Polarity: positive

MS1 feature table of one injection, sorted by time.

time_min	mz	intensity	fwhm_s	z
0.31	198.938	2.3e4	2	-
0.31	244.162	2.0e4	2	-
0.31	146.027	1.9e4	2	-
0.31	261.008	1.8e4	1	-
0.31	149.949	1.7e4	2	-
0.31	341.190	1.7e4	2	-
0.31	182.959	1.3e4	1	-
0.31	186.632	1.3e4	2	-
0.31	200.970	1.1e4	1	-
0.31	323.088	1.1e4	2	-
0.31	168.563	1.0e4	1	-
0.31	200.109	9.8e3	2	-
0.31	216.947	9.0e3	2	1
0.31	245.231	8.4e3	2	-
0.31	73.529	7.3e3	2	-
0.31	159.557	7.2e3	1	-
0.31	195.085	7.1e3	2	-
0.31	153.945	6.7e3	2	-
0.31	206.615	6.4e3	1	-
0.31	83.012	5.7e3	2	-
0.31	153.030	5.6e3	2	-
0.31	204.132	2.2e4	2	-
0.31	372.257	2.1e4	2	-
0.31	398.212	1.2e4	1	-
0.31	213.096	8.0e3	2	-
0.31	234.141	7.1e3	1	-
0.31	216.631	6.8e3	2	-
0.32	84.078	4.4e4	1	-
0.32	262.136	7.5e3	3	-
0.32	156.074	4.0e4	2	-
0.32	288.916	2.0e4	1	-
0.32	169.091	1.8e4	1	-
0.32	540.967	1.8e4	1	-
0.32	421.130	1.4e4	1	-
0.32	437.106	8.6e3	1	-
0.32	458.150	6.3e3	1	-
0.33	320.867	4.1e4	1	-
0.33	443.123	3.6e4	1	-
0.33	304.891	3.2e4	2	-
0.33	494.975	3.1e4	1	-
0.33	327.050	2.9e4	1	-
0.33	420.968	2.7e4	1	-
0.33	546.987	2.2e4	1	-
0.33	336.842	1.9e4	1	-
0.33	479.001	1.6e4	1	-
0.33	360.995	1.5e4	1	-
0.33	209.046	1.4e4	1	-
0.33	630.949	1.2e4	1	-
0.33	456.843	1.1e4	1	-
0.33	322.862	9.7e3	2	-
0.33	436.943	9.0e3	1	-
0.33	189.157	8.0e3	1	-
0.33	488.956	7.9e3	1	-
0.33	472.821	6.8e3	1	-
0.33	524.831	6.6e3	1	-
0.33	578.937	4.5e4	1	-
0.33	426.820	4.1e4	1	-
0.33	546.822	3.8e4	1	-
0.33	510.950	3.1e4	1	-
0.33	387.005	2.9e4	1	-
0.33	594.913	2.8e4	1	-
0.33	342.858	2.8e4	1	-
0.33	614.811	2.8e4	1	-
0.33	630.789	2.7e4	1	-
0.33	510.784	2.7e4	1	-
0.33	378.898	2.4e4	1	-
0.33	200.039	2.4e4	1	-
0.33	291.010	2.3e4	1	-
0.33	446.888	2.1e4	1	-
0.33	124.919	2.0e4	1	-
0.33	480.833	1.9e4	1	-
0.33	698.774	1.9e4	1	-
0.33	326.886	1.8e4	1	-
0.33	371.030	1.8e4	2	-
0.33	106.948	1.5e4	1	-
0.33	646.926	1.3e4	2	-
0.33	526.920	1.2e4	1	-
0.33	750.787	1.2e4	1	-
0.33	376.970	1.0e4	2	-
0.33	396.870	9.1e3	1	-
0.33	471.129	8.4e3	1	-
0.33	512.944	6.6e3	2	-
0.34	151.948	2.0e4	2	-
0.34	402.977	1.4e4	2	-
0.34	197.098	1.3e4	2	-
0.34	179.087	9.5e3	2	-
0.34	233.984	7.3e3	2	-
0.34	213.072	2.3e4	2	-
0.34	201.932	2.0e4	1	-
0.34	212.850	1.9e4	1	-
0.35	236.989	2.7e4	1	-
0.35	196.874	2.4e4	2	-
0.35	221.017	2.1e4	2	-
0.35	162.953	1.9e4	2	-
0.35	180.901	1.4e4	2	-
0.35	164.927	5.9e3	1	-
0.35	158.089	4.2e4	1	-
0.35	441.176	3.9e4	1	-
0.35	110.069	3.9e4	1	-
0.35	353.049	1.6e4	1	-
